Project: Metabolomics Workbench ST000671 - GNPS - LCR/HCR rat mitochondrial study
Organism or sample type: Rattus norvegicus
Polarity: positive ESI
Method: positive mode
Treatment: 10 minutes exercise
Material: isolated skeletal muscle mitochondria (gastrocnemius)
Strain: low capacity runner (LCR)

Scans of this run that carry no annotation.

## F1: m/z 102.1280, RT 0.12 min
(59.894, 44)
(60.044, 999)
(60.080, 826)

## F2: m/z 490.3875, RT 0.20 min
(100.110, 999)

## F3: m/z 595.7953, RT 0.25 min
(73.026, 293)
(87.041, 225)
(89.057, 618)
(102.064, 160)
(124.076, 307)
(133.080, 999)
(146.087, 229)
(155.091, 156)
(175.087, 124)
(177.104, 832)
(199.117, 186)
(221.129, 347)
(243.142, 174)
(265.153, 189)
(415.237, 134)
(591.337, 183)
(594.184, 144)
(594.273, 135)

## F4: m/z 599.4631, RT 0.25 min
(73.031, 294)
(87.047, 176)
(89.060, 609)
(124.080, 222)
(133.086, 999)
(168.107, 173)
(177.112, 824)
(199.126, 238)
(221.139, 518)
(243.152, 269)
(265.166, 289)
(353.220, 236)
(459.275, 156)
(564.351, 180)
(591.369, 246)
(597.883, 165)
(597.958, 245)
(599.463, 259)

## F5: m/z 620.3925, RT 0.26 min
(73.030, 201)
(87.045, 185)
(89.061, 600)
(102.069, 156)
(124.081, 227)
(133.086, 999)
(146.094, 183)
(155.099, 155)
(177.112, 812)
(199.125, 158)
(221.139, 399)
(243.152, 169)
(265.167, 188)
(353.216, 155)
(618.572, 161)
(618.661, 255)
(618.754, 170)
(620.391, 213)

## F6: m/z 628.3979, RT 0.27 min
(73.030, 221)
(87.045, 160)
(89.061, 582)
(102.068, 122)
(124.081, 214)
(133.086, 999)
(146.094, 162)
(155.100, 132)
(177.111, 820)
(199.124, 141)
(221.138, 381)
(265.164, 192)
(309.191, 127)
(591.361, 117)
(626.573, 120)
(626.665, 189)
(626.757, 173)
(628.395, 176)

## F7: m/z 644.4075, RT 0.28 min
(73.031, 251)
(87.045, 161)
(89.061, 612)
(102.068, 156)
(124.081, 241)
(133.086, 999)
(146.093, 178)
(155.099, 210)
(177.112, 916)
(199.125, 140)
(221.139, 419)
(243.152, 181)
(265.167, 238)
(353.217, 172)
(642.677, 250)
(642.766, 153)
(642.857, 132)
(644.404, 320)

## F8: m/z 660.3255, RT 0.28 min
(73.029, 212)
(80.056, 178)
(87.045, 193)
(89.061, 628)
(124.081, 246)
(133.085, 999)
(146.093, 189)
(177.111, 816)
(199.125, 242)
(221.140, 484)
(243.152, 214)
(265.163, 184)
(309.192, 275)
(353.212, 207)
(397.242, 213)
(591.355, 231)
(658.689, 216)
(660.328, 475)

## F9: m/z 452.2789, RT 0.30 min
(59.052, 52)
(87.043, 78)
(89.056, 120)
(102.064, 51)
(103.035, 164)
(133.078, 245)
(147.057, 105)
(155.092, 63)
(177.106, 194)
(199.114, 74)
(221.129, 95)
(235.108, 69)
(243.141, 62)
(279.131, 47)
(411.204, 57)
(435.237, 100)
(441.262, 47)
(443.747, 999)

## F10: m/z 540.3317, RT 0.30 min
(89.063, 53)
(103.040, 42)
(131.070, 19)
(133.086, 111)
(155.099, 22)
(177.111, 90)
(221.140, 37)
(265.163, 27)
(297.153, 34)
(309.188, 23)
(397.236, 26)
(411.219, 30)
(482.271, 54)
(523.293, 26)
(531.818, 319)
(532.320, 23)
(535.841, 46)
(540.331, 999)

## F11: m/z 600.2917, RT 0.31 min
(73.030, 151)
(89.061, 467)
(102.069, 97)
(133.086, 786)
(155.099, 97)
(168.106, 92)
(177.112, 575)
(199.126, 128)
(221.139, 272)
(243.148, 103)
(265.165, 173)
(309.190, 125)
(397.245, 92)
(590.866, 103)
(591.368, 999)
(591.873, 314)
(598.469, 90)
(598.562, 114)

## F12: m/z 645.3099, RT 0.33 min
(73.030, 191)
(87.044, 180)
(89.061, 498)
(133.087, 999)
(175.099, 201)
(177.113, 677)
(221.140, 496)
(243.154, 224)
(265.164, 206)
(267.182, 176)
(360.146, 196)
(459.280, 161)
(636.396, 429)
(636.884, 438)
(639.408, 154)
(643.411, 212)
(643.793, 167)
(645.309, 413)

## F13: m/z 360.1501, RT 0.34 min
(55.019, 34)
(69.032, 195)
(85.026, 449)
(97.025, 160)
(99.041, 40)
(109.025, 39)
(115.036, 39)
(127.034, 885)
(145.044, 999)
(163.053, 772)
(180.078, 124)
(198.089, 84)
(259.070, 148)
(289.080, 216)
(307.092, 87)
(325.100, 610)
(343.110, 149)
(351.186, 48)

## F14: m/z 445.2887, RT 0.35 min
(89.061, 234)
(133.086, 258)
(136.940, 36)
(155.099, 69)
(177.113, 183)
(199.125, 56)
(221.138, 88)
(239.150, 40)
(243.154, 89)
(265.163, 60)
(309.194, 71)
(371.242, 35)
(384.233, 33)
(428.260, 391)
(428.774, 40)
(436.743, 36)
(436.776, 999)
(445.288, 883)

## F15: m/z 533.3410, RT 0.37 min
(89.063, 119)
(112.895, 46)
(131.066, 32)
(133.088, 76)
(136.941, 69)
(177.112, 152)
(221.141, 70)
(234.916, 57)
(243.152, 35)
(381.079, 94)
(383.079, 81)
(473.031, 57)
(473.142, 49)
(484.196, 99)
(516.315, 75)
(524.826, 340)
(531.642, 43)
(533.339, 999)

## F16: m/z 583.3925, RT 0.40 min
(89.061, 93)
(133.086, 174)
(177.112, 100)
(221.138, 62)
(309.192, 37)
(327.204, 41)
(344.230, 46)
(371.227, 59)
(415.256, 61)
(459.276, 51)
(485.214, 349)
(503.304, 44)
(534.252, 67)
(547.336, 46)
(564.356, 59)
(574.877, 463)
(575.379, 55)
(583.391, 999)

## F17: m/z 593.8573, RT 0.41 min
(89.062, 38)
(133.085, 58)
(177.111, 48)
(240.119, 25)
(262.128, 22)
(306.157, 22)
(321.132, 25)
(353.216, 22)
(365.161, 42)
(409.183, 78)
(453.211, 82)
(497.239, 71)
(541.262, 136)
(555.252, 35)
(585.285, 103)
(585.345, 199)
(585.848, 27)
(593.856, 999)

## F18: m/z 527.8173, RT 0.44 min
(89.060, 45)
(133.085, 96)
(177.111, 61)
(221.139, 33)
(240.116, 37)
(262.131, 32)
(277.104, 35)
(284.142, 36)
(321.131, 90)
(356.208, 29)
(365.158, 123)
(409.183, 103)
(453.209, 126)
(463.243, 29)
(497.239, 257)
(511.232, 57)
(519.305, 369)
(527.818, 999)

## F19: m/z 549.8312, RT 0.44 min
(89.061, 45)
(133.084, 75)
(177.112, 46)
(240.113, 49)
(262.127, 27)
(277.101, 29)
(284.143, 33)
(321.134, 66)
(353.216, 42)
(365.155, 82)
(409.184, 85)
(453.211, 85)
(497.234, 112)
(511.234, 31)
(541.261, 169)
(541.317, 263)
(541.814, 36)
(549.830, 999)

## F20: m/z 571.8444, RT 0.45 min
(89.060, 20)
(133.087, 57)
(175.091, 15)
(177.113, 47)
(240.119, 37)
(259.206, 17)
(262.136, 23)
(321.127, 29)
(365.154, 77)
(409.185, 96)
(453.187, 19)
(453.215, 28)
(497.244, 92)
(541.248, 38)
(541.265, 30)
(555.266, 30)
(563.335, 223)
(571.847, 999)

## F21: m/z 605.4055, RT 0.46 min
(89.060, 284)
(133.086, 379)
(177.113, 266)
(221.139, 162)
(265.168, 115)
(303.236, 171)
(327.204, 106)
(341.094, 156)
(371.234, 201)
(415.257, 188)
(425.147, 99)
(432.283, 174)
(476.217, 179)
(520.331, 176)
(529.256, 147)
(564.360, 107)
(588.360, 377)
(596.892, 999)

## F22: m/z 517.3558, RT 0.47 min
(89.061, 92)
(133.086, 169)
(147.081, 34)
(177.114, 130)
(221.139, 71)
(239.150, 31)
(259.209, 43)
(265.162, 44)
(283.178, 56)
(327.204, 69)
(371.233, 45)
(415.261, 40)
(459.282, 61)
(500.323, 78)
(503.311, 48)
(508.840, 416)
(509.345, 62)
(517.354, 999)

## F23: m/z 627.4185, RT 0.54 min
(89.062, 56)
(133.086, 102)
(175.097, 21)
(177.113, 74)
(221.138, 37)
(233.192, 24)
(277.215, 34)
(309.189, 22)
(415.252, 30)
(459.279, 25)
(547.330, 30)
(564.356, 20)
(591.361, 26)
(608.385, 39)
(610.385, 30)
(618.908, 260)
(619.408, 25)
(627.419, 999)

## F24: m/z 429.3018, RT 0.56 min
(57.073, 194)
(89.061, 278)
(133.086, 411)
(147.081, 206)
(177.113, 274)
(191.112, 112)
(195.121, 270)
(221.138, 219)
(233.187, 126)
(239.154, 272)
(283.175, 170)
(300.116, 119)
(315.220, 188)
(327.204, 168)
(337.233, 195)
(412.274, 655)
(420.787, 865)
(429.301, 999)

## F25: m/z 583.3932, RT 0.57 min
(89.061, 73)
(133.087, 109)
(177.112, 76)
(221.139, 44)
(233.188, 28)
(277.215, 38)
(327.205, 25)
(371.228, 35)
(415.253, 26)
(503.308, 31)
(518.816, 43)
(520.327, 26)
(547.338, 34)
(564.356, 29)
(566.364, 25)
(574.878, 306)
(575.378, 34)
(583.391, 999)

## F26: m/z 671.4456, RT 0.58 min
(89.061, 43)
(133.087, 97)
(177.113, 64)
(221.139, 29)
(265.162, 18)
(459.277, 27)
(476.309, 19)
(503.305, 23)
(520.331, 22)
(547.337, 25)
(564.359, 25)
(591.359, 24)
(608.385, 29)
(635.382, 25)
(652.415, 36)
(662.930, 196)
(663.429, 24)
(671.445, 999)

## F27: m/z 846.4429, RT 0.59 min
(119.086, 117)
(135.080, 29)
(281.139, 59)
(415.212, 999)
(432.239, 406)
(846.436, 286)

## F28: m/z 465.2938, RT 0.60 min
(57.073, 48)
(89.061, 24)
(103.041, 54)
(117.019, 45)
(121.064, 72)
(133.087, 52)
(147.065, 34)
(165.091, 50)
(177.117, 33)
(191.090, 32)
(205.070, 55)
(233.190, 70)
(239.146, 28)
(277.218, 62)
(297.156, 25)
(400.716, 85)
(456.780, 103)
(465.294, 999)

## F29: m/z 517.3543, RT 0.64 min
(57.072, 53)
(89.061, 99)
(121.065, 45)
(133.086, 147)
(147.081, 35)
(165.090, 33)
(177.112, 107)
(221.138, 59)
(233.191, 59)
(277.216, 94)
(327.206, 40)
(415.258, 33)
(452.777, 148)
(500.326, 60)
(503.308, 36)
(508.842, 540)
(509.340, 54)
(517.353, 999)

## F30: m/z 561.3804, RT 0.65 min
(89.061, 80)
(133.086, 146)
(177.112, 93)
(221.138, 51)
(233.190, 32)
(277.216, 46)
(327.203, 27)
(371.227, 35)
(415.251, 35)
(459.282, 34)
(496.804, 69)
(503.310, 39)
(520.335, 39)
(544.350, 38)
(547.336, 26)
(552.865, 414)
(553.368, 40)
(561.379, 999)

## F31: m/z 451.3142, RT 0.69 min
(57.074, 128)
(89.061, 144)
(121.066, 124)
(133.087, 235)
(147.082, 71)
(165.092, 82)
(177.113, 161)
(221.142, 77)
(233.192, 90)
(239.150, 60)
(277.217, 132)
(283.177, 65)
(378.227, 60)
(386.739, 284)
(415.253, 61)
(434.287, 136)
(442.802, 841)
(451.314, 999)

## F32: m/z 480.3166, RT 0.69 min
(57.074, 64)
(87.046, 48)
(89.061, 76)
(103.040, 45)
(121.066, 100)
(131.072, 43)
(133.087, 118)
(165.093, 65)
(177.112, 68)
(191.094, 41)
(233.192, 100)
(235.120, 39)
(277.219, 123)
(407.225, 39)
(415.743, 215)
(471.805, 536)
(473.271, 43)
(480.318, 999)

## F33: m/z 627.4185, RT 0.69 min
(89.062, 68)
(133.087, 101)
(175.100, 24)
(177.114, 71)
(221.139, 35)
(259.207, 23)
(309.192, 24)
(371.233, 22)
(415.258, 24)
(476.308, 26)
(503.307, 26)
(520.337, 23)
(547.334, 26)
(591.362, 31)
(608.386, 26)
(618.907, 223)
(619.413, 34)
(627.419, 999)

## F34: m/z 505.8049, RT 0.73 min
(89.064, 117)
(121.063, 159)
(122.074, 76)
(133.085, 165)
(134.094, 64)
(147.082, 125)
(165.096, 106)
(177.117, 165)
(206.168, 89)
(223.133, 82)
(249.182, 174)
(250.185, 283)
(276.211, 92)
(277.212, 92)
(404.233, 188)
(488.332, 999)
(497.297, 470)
(505.809, 877)

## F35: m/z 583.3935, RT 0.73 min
(89.061, 55)
(133.086, 109)
(147.080, 21)
(177.111, 73)
(221.140, 39)
(233.191, 32)
(265.164, 20)
(277.217, 41)
(344.235, 21)
(353.221, 21)
(371.230, 23)
(459.287, 21)
(518.818, 42)
(547.332, 25)
(566.362, 26)
(574.879, 286)
(575.382, 44)
(583.393, 999)

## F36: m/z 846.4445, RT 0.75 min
(119.086, 104)
(135.080, 27)
(281.139, 55)
(415.213, 999)
(432.238, 181)
(846.434, 64)

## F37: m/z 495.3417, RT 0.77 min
(57.073, 74)
(89.061, 119)
(121.065, 88)
(133.086, 180)
(147.080, 46)
(165.090, 68)
(177.113, 110)
(209.116, 37)
(221.138, 56)
(233.190, 111)
(265.165, 32)
(277.216, 168)
(309.192, 29)
(422.252, 33)
(430.764, 267)
(486.827, 616)
(487.331, 52)
(495.340, 999)

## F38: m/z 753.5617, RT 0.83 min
(89.061, 66)
(133.087, 183)
(134.090, 38)
(175.098, 47)
(177.113, 126)
(178.115, 36)
(221.139, 43)
(233.190, 107)
(234.194, 72)
(277.217, 206)
(278.220, 169)
(321.244, 61)
(322.247, 60)
(624.367, 86)
(692.465, 43)
(735.490, 63)
(736.492, 999)
(751.117, 51)

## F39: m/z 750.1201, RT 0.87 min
(175.093, 303)
(177.111, 166)
(275.195, 69)
(303.231, 109)
(335.214, 304)
(713.436, 444)
(713.461, 999)
(733.455, 338)
(733.476, 338)

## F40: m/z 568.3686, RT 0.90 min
(57.074, 21)
(87.048, 27)
(89.062, 30)
(121.065, 27)
(133.087, 94)
(147.078, 33)
(165.091, 48)
(177.111, 47)
(233.191, 43)
(277.220, 80)
(279.149, 20)
(303.232, 26)
(321.254, 33)
(323.188, 20)
(503.791, 93)
(559.852, 272)
(560.360, 41)
(568.370, 999)

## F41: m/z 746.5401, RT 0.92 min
(100.113, 16)
(143.152, 6)
(441.266, 5)
(647.457, 49)
(686.383, 110)
(686.410, 9)
(746.544, 999)

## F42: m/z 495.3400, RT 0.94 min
(57.073, 73)
(89.061, 106)
(121.065, 100)
(133.085, 149)
(147.080, 34)
(165.091, 62)
(177.112, 90)
(209.119, 28)
(221.137, 45)
(233.191, 106)
(277.217, 150)
(321.243, 29)
(397.244, 27)
(422.252, 29)
(430.766, 302)
(486.828, 583)
(487.327, 45)
(495.341, 999)

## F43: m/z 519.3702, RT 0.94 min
(57.072, 23)
(89.061, 44)
(122.068, 45)
(133.086, 36)
(165.089, 36)
(177.110, 44)
(219.177, 28)
(220.174, 23)
(263.202, 40)
(264.205, 126)
(307.235, 43)
(403.232, 25)
(404.235, 132)
(501.359, 28)
(502.344, 500)
(510.341, 60)
(510.847, 84)
(519.373, 999)

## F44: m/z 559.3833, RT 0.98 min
(57.074, 15)
(89.060, 23)
(121.067, 23)
(133.090, 57)
(163.109, 11)
(165.091, 23)
(177.111, 58)
(209.113, 72)
(221.142, 22)
(233.191, 107)
(259.217, 19)
(277.216, 85)
(303.231, 10)
(309.193, 10)
(321.250, 29)
(447.262, 129)
(447.287, 38)
(559.389, 999)

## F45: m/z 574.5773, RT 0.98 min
(73.027, 83)
(133.063, 84)
(133.088, 112)
(175.116, 128)
(177.110, 129)
(219.137, 107)
(231.174, 184)
(265.161, 157)
(275.200, 309)
(447.260, 77)
(557.362, 999)
(559.384, 601)

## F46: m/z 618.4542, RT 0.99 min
(133.061, 252)
(133.085, 944)
(165.088, 701)
(177.108, 145)
(231.172, 995)
(277.210, 999)
(603.403, 670)
(618.463, 542)

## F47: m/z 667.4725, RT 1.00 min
(89.060, 11)
(133.086, 23)
(134.089, 9)
(177.111, 14)
(178.116, 7)
(233.189, 9)
(234.193, 18)
(277.217, 18)
(278.221, 25)
(279.222, 15)
(280.226, 7)
(322.245, 7)
(537.312, 11)
(538.318, 19)
(606.417, 7)
(649.440, 23)
(650.444, 221)
(667.471, 999)

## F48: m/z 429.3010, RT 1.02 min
(57.072, 224)
(89.061, 134)
(121.064, 160)
(133.086, 207)
(147.082, 76)
(165.092, 121)
(175.100, 47)
(177.113, 125)
(209.116, 88)
(221.137, 55)
(233.190, 98)
(277.215, 158)
(321.241, 54)
(356.209, 73)
(364.724, 309)
(420.787, 850)
(421.293, 74)
(429.302, 999)

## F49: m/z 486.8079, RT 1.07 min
(57.073, 25)
(89.068, 127)
(315.181, 119)
(359.202, 999)
(469.303, 158)
(469.331, 73)
(471.336, 755)

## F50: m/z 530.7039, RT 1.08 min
(59.063, 76)
(103.043, 33)
(121.064, 182)
(165.091, 141)
(235.118, 152)
(277.220, 311)
(403.220, 133)
(403.246, 133)
(515.358, 999)

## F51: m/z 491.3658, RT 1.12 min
(89.060, 20)
(121.064, 18)
(135.094, 21)
(165.090, 31)
(166.094, 27)
(167.100, 25)
(178.116, 17)
(211.120, 23)
(233.190, 20)
(277.215, 20)
(278.217, 48)
(280.225, 42)
(360.201, 15)
(361.214, 146)
(362.214, 115)
(473.339, 32)
(474.339, 538)
(491.369, 999)

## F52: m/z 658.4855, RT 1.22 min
(83.089, 33)
(100.112, 65)
(559.383, 54)
(597.335, 7)
(598.335, 197)
(656.413, 16)
(658.489, 999)

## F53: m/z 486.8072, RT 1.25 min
(59.066, 197)
(277.208, 958)
(315.187, 76)
(329.164, 387)
(357.153, 121)
(359.212, 243)
(469.267, 92)
(471.333, 999)

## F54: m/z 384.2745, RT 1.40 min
(57.073, 49)
(73.031, 91)
(89.064, 22)
(93.073, 12)
(113.139, 9)
(117.059, 9)
(121.066, 73)
(133.086, 25)
(163.109, 14)
(165.091, 79)
(227.129, 273)
(255.123, 440)
(272.155, 12)
(367.267, 22)
(384.275, 999)

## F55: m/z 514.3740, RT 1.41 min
(88.115, 119)
(89.059, 62)
(100.111, 31)
(133.090, 13)
(135.073, 13)
(177.108, 23)
(221.141, 42)
(281.139, 19)
(359.203, 32)
(406.252, 98)
(414.754, 70)
(414.778, 134)
(415.206, 23)
(454.157, 49)
(497.314, 38)
(497.335, 76)
(497.354, 38)
(514.376, 999)

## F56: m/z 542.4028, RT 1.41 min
(88.113, 272)
(102.127, 31)
(483.241, 35)
(542.406, 999)

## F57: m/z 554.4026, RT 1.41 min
(100.113, 122)
(413.270, 676)
(552.553, 37)
(554.403, 999)

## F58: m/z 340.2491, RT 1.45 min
(57.071, 100)
(73.030, 122)
(113.132, 62)
(121.068, 24)
(165.083, 28)
(211.095, 512)
(211.116, 21)
(340.249, 999)

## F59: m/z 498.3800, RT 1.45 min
(57.075, 10)
(88.079, 19)
(88.112, 340)
(243.231, 10)
(285.119, 34)
(481.349, 44)
(498.376, 999)

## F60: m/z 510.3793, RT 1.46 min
(83.089, 15)
(100.112, 172)
(289.152, 9)
(425.156, 23)
(510.376, 999)
